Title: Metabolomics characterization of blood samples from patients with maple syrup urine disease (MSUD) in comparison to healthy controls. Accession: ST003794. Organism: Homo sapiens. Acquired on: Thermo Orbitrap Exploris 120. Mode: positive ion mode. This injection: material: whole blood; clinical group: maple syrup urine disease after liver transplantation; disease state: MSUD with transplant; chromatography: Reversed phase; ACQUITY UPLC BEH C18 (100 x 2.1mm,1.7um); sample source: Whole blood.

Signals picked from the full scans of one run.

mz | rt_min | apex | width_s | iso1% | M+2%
523.0729 | 1.57 | 4.9e5 | 1 | - | -
522.8723 | 1.57 | 4.6e5 | 2 | - | -
294.1697 | 1.57 | 4.4e5 | 1 | - | -
572.3002 | 1.57 | 4.4e5 | 1 | - | -
92.0476 | 1.57 | 4.2e5 | 1 | - | -
503.0643 | 1.57 | 3.8e5 | 1 | - | -
478.1853 | 1.57 | 3.7e5 | 2 | - | -
456.8454 | 1.57 | 3.5e5 | 1 | - | -
69.0497 | 1.57 | 3.2e5 | 1 | - | -
78.9298 | 1.57 | 3.0e5 | 1 | - | -
243.1703 | 1.57 | 2.9e5 | 2 | - | -
425.9979 | 1.57 | 2.6e5 | 2 | - | -
621.8199 | 1.57 | 1.4e6 | 1 | - | -
712.5065 | 1.57 | 1.2e6 | 1 | - | -
854.5936 | 1.57 | 1.1e6 | 1 | - | -
830.7553 | 1.57 | 1.1e6 | 1 | 67 | -
360.2015 | 1.57 | 1.0e6 | 1 | - | -
414.1620 | 1.57 | 8.7e5 | 1 | - | -
712.6494 | 1.57 | 8.7e5 | 2 | - | -
309.1738 | 1.57 | 8.2e5 | 1 | 48 | -
712.0767 | 1.57 | 8.1e5 | 1 | - | -
237.0869 | 1.57 | 7.7e5 | 1 | - | -
663.5172 | 1.57 | 7.5e5 | 1 | - | -
854.9292 | 1.57 | 6.7e5 | 1 | - | -
623.4436 | 1.57 | 6.1e5 | 1 | - | -
92.0291 | 1.57 | 6.1e5 | 1 | - | -
240.1805 | 1.57 | 6.0e5 | 1 | - | -
733.0841 | 1.57 | 5.7e5 | 1 | - | -
623.3183 | 1.57 | 5.3e5 | 2 | - | -
78.9139 | 1.57 | 5.1e5 | 1 | - | -
273.6552 | 1.57 | 4.9e5 | 1 | - | -
502.8633 | 1.57 | 4.5e5 | 2 | - | -
258.6097 | 1.57 | 4.5e5 | 2 | - | -
855.2644 | 1.57 | 4.4e5 | 1 | - | -
522.2904 | 1.57 | 3.9e5 | 1 | - | -
457.0452 | 1.57 | 3.6e5 | 1 | - | -
91.9919 | 1.57 | 3.5e5 | 1 | - | -
69.0358 | 1.57 | 3.5e5 | 1 | - | -
192.1382 | 1.57 | 3.2e5 | 1 | - | -
837.0761 | 1.57 | 3.0e5 | 1 | - | -
478.1484 | 1.57 | 2.7e5 | 1 | - | -
732.3659 | 1.57 | 2.7e5 | 2 | - | -
316.1748 | 1.57 | 2.5e5 | 2 | - | -
121.0650 | 1.57 | 2.3e5 | 14 | - | -
384.1781 | 1.57 | 2.3e5 | 1 | - | -
717.6379 | 1.57 | 2.1e5 | 1 | - | -
316.0833 | 1.57 | 1.8e5 | 2 | - | -
712.2204 | 1.58 | 1.2e6 | 2 | - | -
215.0485 | 1.58 | 1.1e6 | 1 | - | -
538.5305 | 1.58 | 1.0e6 | 1 | 49 | -
717.8153 | 1.58 | 9.3e5 | 1 | 74 | -
461.2632 | 1.58 | 9.2e5 | 1 | - | -
219.1339 | 1.58 | 8.3e5 | 1 | - | -
538.7813 | 1.58 | 8.2e5 | 2 | - | -
216.1231 | 1.58 | 8.1e5 | 2 | - | -
854.4270 | 1.58 | 7.8e5 | 1 | 97 | -
663.6845 | 1.58 | 7.8e5 | 1 | - | -
830.5885 | 1.58 | 7.4e5 | 2 | 114 | -
630.7833 | 1.58 | 7.2e5 | 1 | - | -
246.1449 | 1.58 | 7.1e5 | 1 | - | -
103.0545 | 1.58 | 7.0e5 | 1 | - | -
732.6527 | 1.58 | 6.7e5 | 1 | - | -
450.7608 | 1.58 | 6.2e5 | 1 | - | -
489.2570 | 1.58 | 4.3e5 | 1 | - | -
623.5690 | 1.58 | 4.2e5 | 1 | - | -
623.1926 | 1.58 | 4.1e5 | 1 | - | -
568.3118 | 1.58 | 3.8e5 | 2 | - | -
107.0494 | 1.58 | 3.8e5 | 1 | - | -
260.1604 | 1.58 | 3.7e5 | 1 | - | -
574.4933 | 1.58 | 3.5e5 | 2 | - | -
302.1962 | 1.58 | 3.4e5 | 2 | - | -
614.3477 | 1.58 | 3.3e5 | 1 | - | -
652.8057 | 1.58 | 3.3e5 | 1 | - | -
733.3720 | 1.58 | 3.2e5 | 2 | - | -
202.1073 | 1.58 | 2.9e5 | 2 | - | -
652.3291 | 1.58 | 2.8e5 | 1 | 80 | -
300.1793 | 1.58 | 2.6e5 | 2 | - | -
113.9639 | 1.58 | 2.0e5 | 1 | - | -
236.1281 | 1.58 | 1.8e5 | 2 | - | -
189.1233 | 1.58 | 1.1e6 | 2 | - | -
461.0124 | 1.58 | 9.4e5 | 1 | 43 | -
431.0257 | 1.58 | 7.9e5 | 1 | - | -
431.2265 | 1.58 | 7.2e5 | 1 | - | -
394.1641 | 1.58 | 5.9e5 | 1 | - | -
342.1312 | 1.58 | 5.9e5 | 2 | - | -
370.2266 | 1.58 | 4.9e5 | 1 | - | -
315.1339 | 1.58 | 4.8e5 | 1 | - | -
674.2995 | 1.58 | 4.8e5 | 1 | 51 | -
732.7962 | 1.58 | 4.4e5 | 2 | - | -
290.1234 | 1.58 | 4.4e5 | 2 | - | -
425.1666 | 1.58 | 4.1e5 | 1 | - | -
283.6684 | 1.58 | 4.0e5 | 1 | - | -
261.6498 | 1.58 | 3.1e5 | 1 | - | -
84.0809 | 1.58 | 2.8e5 | 2 | - | -
238.1074 | 1.58 | 2.7e5 | 2 | - | -
357.2132 | 1.58 | 2.3e5 | 2 | - | -
834.9272 | 1.58 | 2.1e5 | 1 | - | -
464.1696 | 1.58 | 2.1e5 | 1 | - | -
310.1397 | 1.58 | 2.0e5 | 1 | - | -
533.1547 | 1.58 | 1.7e5 | 1 | - | -
392.1485 | 1.59 | 1.3e6 | 2 | - | -
654.2081 | 1.59 | 9.2e5 | 2 | 44 | -
264.0939 | 1.59 | 7.5e5 | 2 | - | -
498.9425 | 1.59 | 6.7e5 | 1 | 86 | -
464.7671 | 1.59 | 6.3e5 | 1 | - | -
256.1754 | 1.59 | 4.9e5 | 1 | - | -
284.2066 | 1.59 | 3.9e5 | 1 | - | -
208.1331 | 1.59 | 3.0e5 | 2 | - | -
199.9880 | 1.59 | 2.6e5 | 2 | - | -
276.1805 | 1.59 | 1.3e6 | 1 | - | -
100.0760 | 1.59 | 8.9e5 | 1 | - | -
415.2551 | 1.59 | 8.7e5 | 2 | - | -
170.0812 | 1.59 | 8.1e5 | 2 | - | -
261.1309 | 1.59 | 7.1e5 | 1 | - | -
397.2262 | 1.59 | 6.1e5 | 1 | - | -
253.1182 | 1.59 | 5.9e5 | 1 | - | -
272.1353 | 1.59 | 5.8e5 | 1 | - | -
82.5371 | 1.59 | 5.4e5 | 4 | - | -
223.1077 | 1.59 | 4.2e5 | 3 | - | -
304.1503 | 1.59 | 3.5e5 | 2 | - | -
476.1698 | 1.59 | 3.1e5 | 2 | - | -
486.1652 | 1.59 | 3.1e5 | 2 | - | -
182.9851 | 1.59 | 2.1e5 | 1 | - | -
409.1871 | 1.60 | 1.1e6 | 1 | - | -
300.2016 | 1.60 | 8.3e5 | 1 | - | -
206.0943 | 1.60 | 7.9e5 | 1 | - | -
170.0600 | 1.60 | 6.0e5 | 1 | - | -
364.1866 | 1.60 | 5.0e5 | 2 | - | -
99.5313 | 1.60 | 4.9e5 | 4 | - | -
283.1751 | 1.60 | 4.7e5 | 1 | - | -
146.1176 | 1.60 | 4.2e5 | 1 | - | -
157.0836 | 1.60 | 3.8e5 | 2 | - | -
487.1495 | 1.60 | 3.6e5 | 1 | - | -
180.0655 | 1.60 | 3.5e5 | 1 | - | -
851.7632 | 1.60 | 3.0e5 | 4 | - | -
207.1127 | 1.60 | 1.3e6 | 1 | - | -
146.0601 | 1.60 | 1.2e6 | 2 | - | -
263.1389 | 1.60 | 8.8e5 | 2 | - | -
769.3342 | 1.60 | 8.5e5 | 1 | - | -
654.4922 | 1.60 | 7.7e5 | 1 | - | -
774.4242 | 1.60 | 7.1e5 | 1 | 58 | -
748.2908 | 1.60 | 6.8e5 | 1 | 47 | -
100.0114 | 1.60 | 6.3e5 | 8 | - | -
778.4265 | 1.60 | 6.2e5 | 2 | - | -
856.9701 | 1.60 | 6.0e5 | 2 | - | -
574.3111 | 1.60 | 5.7e5 | 2 | - | -
747.9893 | 1.60 | 4.5e5 | 1 | - | -
774.5161 | 1.60 | 4.4e5 | 2 | - | -
660.3648 | 1.60 | 4.0e5 | 2 | - | -
873.2726 | 1.60 | 3.6e5 | 2 | - | -
197.1286 | 1.60 | 3.2e5 | 2 | - | -
950.8539 | 1.60 | 3.1e5 | 2 | - | -
656.5155 | 1.60 | 3.0e5 | 1 | - | -
448.1746 | 1.60 | 2.1e5 | 2 | - | -
713.4755 | 1.61 | 1.2e6 | 1 | - | -
79.4053 | 1.61 | 9.4e5 | 2 | - | -
246.1700 | 1.61 | 9.2e5 | 1 | - | -
660.2876 | 1.61 | 8.6e5 | 1 | - | -
713.3083 | 1.61 | 8.4e5 | 2 | - | -
86.6138 | 1.61 | 8.2e5 | 1 | - | -
713.3929 | 1.61 | 8.1e5 | 1 | - | -
711.0571 | 1.61 | 7.9e5 | 2 | - | -
545.5540 | 1.61 | 7.7e5 | 1 | - | -
769.2438 | 1.61 | 6.7e5 | 2 | - | -
79.3961 | 1.61 | 6.5e5 | 2 | - | -
775.5181 | 1.61 | 6.3e5 | 1 | - | -
344.2278 | 1.61 | 6.3e5 | 1 | - | -
86.6341 | 1.61 | 6.3e5 | 2 | - | -
855.1892 | 1.61 | 6.2e5 | 1 | - | -
748.5413 | 1.61 | 6.2e5 | 2 | - | -
855.7663 | 1.61 | 6.0e5 | 1 | - | -
377.7340 | 1.61 | 5.9e5 | 2 | - | -
854.9026 | 1.61 | 5.8e5 | 1 | - | -
95.2752 | 1.61 | 5.7e5 | 1 | - | -
775.6086 | 1.61 | 5.4e5 | 2 | - | -
709.8877 | 1.61 | 5.4e5 | 1 | - | -
855.4736 | 1.61 | 5.4e5 | 1 | 137 | -
95.2640 | 1.61 | 5.3e5 | 1 | - | -
727.9802 | 1.61 | 5.0e5 | 1 | - | -
855.3318 | 1.61 | 5.0e5 | 1 | - | -
654.3655 | 1.61 | 4.9e5 | 2 | - | -
747.8466 | 1.61 | 4.8e5 | 1 | - | -
778.2462 | 1.61 | 4.8e5 | 2 | - | -
713.2255 | 1.61 | 4.7e5 | 2 | - | -
95.2863 | 1.61 | 4.3e5 | 1 | - | -
709.8062 | 1.61 | 4.3e5 | 1 | 122 | -
95.2529 | 1.61 | 4.1e5 | 1 | - | -
574.0598 | 1.61 | 4.1e5 | 2 | - | -
855.5681 | 1.61 | 4.1e5 | 1 | - | -
777.8820 | 1.61 | 4.0e5 | 2 | - | -
774.3329 | 1.61 | 3.9e5 | 2 | - | -
81.5206 | 1.61 | 3.8e5 | 7 | - | -
852.9688 | 1.61 | 3.7e5 | 2 | - | -
950.7445 | 1.61 | 3.1e5 | 2 | - | -
712.9754 | 1.61 | 2.9e5 | 1 | - | -
86.6543 | 1.61 | 2.7e5 | 1 | - | -
720.7294 | 1.61 | 2.5e5 | 1 | - | -
775.2435 | 1.61 | 1.9e5 | 2 | - | -
660.2105 | 1.61 | 1.4e6 | 2 | - | -
245.1860 | 1.61 | 1.2e6 | 1 | - | -
612.6953 | 1.61 | 1.2e6 | 1 | - | -
748.4152 | 1.61 | 1.2e6 | 2 | - | -
612.6236 | 1.61 | 1.2e6 | 1 | - | -
794.2628 | 1.61 | 1.0e6 | 2 | - | -
79.4146 | 1.61 | 9.9e5 | 2 | - | -
715.3112 | 1.61 | 9.6e5 | 2 | - | -
705.0562 | 1.61 | 9.0e5 | 1 | - | -
769.0607 | 1.61 | 8.6e5 | 1 | - | -
769.1517 | 1.61 | 8.6e5 | 1 | - | -
79.4238 | 1.61 | 8.2e5 | 2 | - | -
612.9097 | 1.61 | 8.1e5 | 2 | - | -
545.3038 | 1.61 | 8.0e5 | 1 | 71 | -
86.6240 | 1.61 | 7.8e5 | 2 | - | -
772.7033 | 1.61 | 7.7e5 | 2 | - | -
794.4057 | 1.61 | 7.6e5 | 2 | - | -
462.1905 | 1.61 | 7.6e5 | 1 | - | -
86.6037 | 1.61 | 7.3e5 | 1 | - | -
772.5360 | 1.61 | 7.2e5 | 1 | 96 | -
347.1236 | 1.61 | 7.0e5 | 2 | - | -
710.9755 | 1.61 | 6.9e5 | 1 | - | -
705.2234 | 1.61 | 6.7e5 | 2 | - | -
227.1754 | 1.61 | 6.3e5 | 1 | - | -
855.8680 | 1.61 | 6.1e5 | 2 | - | -
846.1673 | 1.61 | 6.1e5 | 1 | - | -
659.4402 | 1.61 | 6.1e5 | 2 | - | -
73.3143 | 1.61 | 5.9e5 | 2 | - | -
86.6442 | 1.61 | 5.7e5 | 2 | - | -
79.4331 | 1.61 | 5.6e5 | 1 | - | -
709.9726 | 1.61 | 5.5e5 | 2 | - | -
705.1405 | 1.61 | 5.4e5 | 1 | - | -
748.1654 | 1.61 | 5.3e5 | 2 | - | -
73.3058 | 1.61 | 5.2e5 | 2 | - | -
79.3868 | 1.61 | 5.1e5 | 2 | - | -
710.8917 | 1.61 | 5.1e5 | 2 | 96 | -
708.6398 | 1.61 | 5.1e5 | 2 | - | -
866.0283 | 1.61 | 5.1e5 | 1 | - | -
778.0640 | 1.61 | 5.1e5 | 3 | - | -
710.8087 | 1.61 | 5.1e5 | 2 | 126 | -
86.5936 | 1.61 | 5.0e5 | 1 | - | -
952.0774 | 1.61 | 4.9e5 | 1 | - | -
778.1537 | 1.61 | 4.9e5 | 2 | - | -
769.5162 | 1.61 | 4.8e5 | 1 | - | -
845.8676 | 1.61 | 4.7e5 | 1 | - | -
772.9694 | 1.61 | 4.7e5 | 1 | - | -
774.1526 | 1.61 | 4.7e5 | 2 | - | -
612.5514 | 1.61 | 4.7e5 | 2 | - | -
79.4424 | 1.61 | 4.5e5 | 1 | - | -
420.7777 | 1.61 | 4.3e5 | 1 | - | -
768.9703 | 1.61 | 4.1e5 | 2 | - | -
785.5626 | 1.61 | 4.1e5 | 1 | - | -
727.0694 | 1.61 | 4.0e5 | 1 | - | -
73.3314 | 1.61 | 4.0e5 | 1 | - | -
629.6548 | 1.61 | 3.9e5 | 1 | - | -
73.2972 | 1.61 | 3.9e5 | 1 | - | -
852.8678 | 1.61 | 3.8e5 | 2 | - | -
955.1881 | 1.61 | 3.7e5 | 2 | - | -
708.7222 | 1.61 | 3.7e5 | 1 | - | -
73.3229 | 1.61 | 3.5e5 | 1 | - | -
658.5938 | 1.61 | 3.3e5 | 2 | - | -
873.1746 | 1.61 | 3.3e5 | 1 | - | -
793.7941 | 1.61 | 3.3e5 | 2 | - | -
608.2025 | 1.61 | 3.2e5 | 2 | - | -
774.0614 | 1.61 | 3.0e5 | 2 | - | -
421.1503 | 1.61 | 3.0e5 | 2 | - | -
727.7268 | 1.61 | 2.9e5 | 2 | 143 | -
873.3743 | 1.61 | 2.9e5 | 1 | - | -
873.4752 | 1.61 | 2.5e5 | 1 | - | -
130.1592 | 1.61 | 1.3e6 | 1 | - | -
612.7665 | 1.61 | 1.1e6 | 1 | - | -
470.7605 | 1.61 | 1.1e6 | 2 | 54 | -
865.8287 | 1.61 | 6.9e5 | 1 | - | -
687.8518 | 1.61 | 6.4e5 | 2 | - | -
412.1459 | 1.61 | 6.2e5 | 2 | - | -
704.9718 | 1.61 | 5.4e5 | 1 | 145 | -
865.6277 | 1.61 | 5.3e5 | 1 | - | -
635.5105 | 1.61 | 5.2e5 | 1 | - | -
777.9734 | 1.61 | 4.6e5 | 2 | - | -
560.9697 | 1.61 | 4.5e5 | 1 | - | -
713.1412 | 1.61 | 4.3e5 | 1 | - | -
793.8854 | 1.61 | 4.1e5 | 1 | - | -
618.2052 | 1.61 | 3.9e5 | 2 | - | -
951.1844 | 1.61 | 3.8e5 | 2 | - | -
766.2497 | 1.61 | 3.6e5 | 1 | - | -
786.2591 | 1.61 | 3.3e5 | 2 | - | -
658.3607 | 1.61 | 3.3e5 | 2 | - | -
331.7152 | 1.61 | 3.2e5 | 1 | - | -
695.1050 | 1.62 | 1.3e6 | 2 | - | -
694.7291 | 1.62 | 1.0e6 | 2 | 120 | -
786.1159 | 1.62 | 5.4e5 | 2 | - | -
785.9734 | 1.62 | 5.0e5 | 2 | - | -
785.6866 | 1.62 | 4.7e5 | 2 | - | -
866.2294 | 1.62 | 4.4e5 | 1 | - | -
785.8306 | 1.62 | 4.3e5 | 1 | - | -
926.1372 | 1.62 | 4.1e5 | 2 | 75 | -
420.1056 | 1.62 | 4.0e5 | 2 | 68 | -
635.3434 | 1.62 | 3.8e5 | 2 | - | -
286.6409 | 1.62 | 2.9e5 | 2 | - | -
922.0273 | 1.62 | 2.9e5 | 3 | - | -
793.6879 | 1.62 | 2.8e5 | 1 | - | -
561.2926 | 1.62 | 2.5e5 | 1 | - | -
794.1191 | 1.62 | 1.3e6 | 2 | - | -
793.9754 | 1.62 | 1.1e6 | 2 | - | -
618.3301 | 1.62 | 1.0e6 | 2 | 62 | -
617.8714 | 1.62 | 9.9e5 | 2 | - | -
617.7600 | 1.62 | 8.8e5 | 2 | - | -
617.6487 | 1.62 | 8.0e5 | 1 | 112 | -
687.9772 | 1.62 | 6.7e5 | 1 | - | -
793.8324 | 1.62 | 6.0e5 | 2 | 77 | -
794.5474 | 1.62 | 4.5e5 | 3 | - | -
611.6473 | 1.62 | 4.4e5 | 2 | - | -
687.6010 | 1.62 | 4.3e5 | 3 | - | -
611.4245 | 1.62 | 3.4e5 | 2 | 117 | -
766.3928 | 1.62 | 3.2e5 | 1 | - | -
734.8835 | 1.62 | 3.2e5 | 2 | - | -
753.6741 | 1.62 | 2.0e5 | 1 | - | -
753.9595 | 1.63 | 3.7e5 | 2 | - | -
801.5984 | 1.63 | 3.4e5 | 2 | - | -
753.8176 | 1.63 | 2.4e5 | 2 | - | -
641.6745 | 1.63 | 2.1e5 | 1 | - | -
881.5563 | 1.63 | 4.4e5 | 4 | 78 | -
414.7739 | 1.64 | 5.7e5 | 2 | 48 | -
881.7568 | 1.64 | 5.1e5 | 3 | - | -
881.6565 | 1.64 | 5.1e5 | 3 | - | -
621.6579 | 1.64 | 4.1e5 | 2 | 87 | -
433.1694 | 1.64 | 2.3e5 | 2 | - | -
429.2021 | 1.64 | 2.3e5 | 2 | - | -
464.2061 | 1.64 | 1.1e6 | 2 | - | -
241.2036 | 1.64 | 5.7e5 | 2 | - | -
695.8831 | 1.64 | 2.0e5 | 1 | - | -
446.1954 | 1.65 | 7.2e5 | 2 | - | -
308.0910 | 1.65 | 6.7e5 | 4 | - | -
172.0968 | 1.65 | 5.0e5 | 1 | - | -
181.0607 | 1.65 | 4.1e5 | 2 | - | -
801.8700 | 1.65 | 4.0e5 | 3 | - | -
794.4319 | 1.65 | 3.9e5 | 2 | - | -
881.9558 | 1.65 | 3.9e5 | 2 | - | -
192.0688 | 1.65 | 3.8e5 | 1 | - | -
475.3255 | 1.65 | 2.9e5 | 1 | - | -
536.2274 | 1.65 | 2.7e5 | 2 | - | -
715.2911 | 1.65 | 2.6e5 | 2 | - | -
794.6535 | 1.65 | 2.6e5 | 2 | - | -
392.1362 | 1.65 | 2.6e5 | 1 | - | -
453.3436 | 1.65 | 1.0e6 | 2 | - | -
265.1183 | 1.65 | 9.0e5 | 2 | - | -
840.3630 | 1.65 | 8.2e5 | 2 | - | -
315.0798 | 1.65 | 7.8e5 | 5 | - | -
840.2919 | 1.65 | 6.7e5 | 3 | - | -
174.0550 | 1.65 | 6.5e5 | 2 | - | -
260.1856 | 1.65 | 5.1e5 | 2 | - | -
520.2326 | 1.65 | 5.1e5 | 2 | - | -
436.2108 | 1.65 | 4.5e5 | 2 | - | -
470.1305 | 1.65 | 4.4e5 | 3 | - | -
476.2059 | 1.65 | 4.2e5 | 2 | - | -
114.0916 | 1.65 | 3.8e5 | 2 | - | -
460.1746 | 1.65 | 3.7e5 | 2 | - | -
349.0543 | 1.65 | 3.7e5 | 7 | - | -
287.1002 | 1.65 | 3.5e5 | 2 | - | -
534.2118 | 1.65 | 3.2e5 | 2 | - | -
494.2167 | 1.65 | 2.9e5 | 2 | - | -
340.2593 | 1.65 | 2.5e5 | 2 | - | -
801.7811 | 1.65 | 2.5e5 | 2 | - | -
550.2432 | 1.65 | 2.5e5 | 2 | - | -
459.2565 | 1.65 | 2.2e5 | 1 | - | -
215.0914 | 1.65 | 2.2e5 | 3 | - | -
130.1592 | 1.66 | 1.0e6 | 3 | - | -
280.1696 | 1.66 | 9.7e5 | 2 | - | -
905.0063 | 1.66 | 9.3e5 | 2 | - | -
518.2168 | 1.66 | 8.7e5 | 2 | 36 | -
171.1380 | 1.66 | 8.0e5 | 2 | - | -
904.6967 | 1.66 | 7.5e5 | 2 | - | -
502.2219 | 1.66 | 6.2e5 | 3 | - | -
905.0825 | 1.66 | 6.0e5 | 2 | - | -
881.8569 | 1.66 | 5.6e5 | 4 | - | -
840.2191 | 1.66 | 5.4e5 | 2 | - | -
840.5066 | 1.66 | 4.8e5 | 2 | - | -
189.1485 | 1.66 | 4.3e5 | 2 | - | -
203.0855 | 1.66 | 4.1e5 | 6 | - | -
801.5041 | 1.66 | 3.7e5 | 3 | - | -
94.0452 | 1.66 | 3.7e5 | 6 | - | -
840.1470 | 1.66 | 3.4e5 | 4 | - | -
171.0992 | 1.66 | 3.4e5 | 2 | - | -
378.1388 | 1.66 | 3.1e5 | 2 | - | -
245.1859 | 1.66 | 3.1e5 | 2 | - | -
215.1252 | 1.66 | 2.9e5 | 1 | - | -
501.2011 | 1.66 | 2.6e5 | 1 | - | -
893.4874 | 1.66 | 2.3e5 | 3 | - | -
530.2168 | 1.66 | 2.3e5 | 1 | - | -
141.0911 | 1.66 | 2.3e5 | 10 | - | -
184.0968 | 1.66 | 2.1e5 | 2 | - | -
444.6651 | 1.66 | 1.9e5 | 2 | - | -
180.0655 | 1.66 | 1.1e6 | 2 | - | -
904.6201 | 1.66 | 5.3e5 | 1 | - | -
532.2324 | 1.66 | 4.6e5 | 3 | - | -
840.5778 | 1.66 | 4.5e5 | 2 | - | -
227.1278 | 1.66 | 4.1e5 | 8 | - | -
570.3404 | 1.66 | 3.6e5 | 2 | - | -
198.0761 | 1.66 | 3.6e5 | 2 | - | -
801.6880 | 1.66 | 3.4e5 | 3 | - | -
794.3208 | 1.66 | 3.3e5 | 3 | - | -
881.4554 | 1.66 | 3.2e5 | 2 | - | -
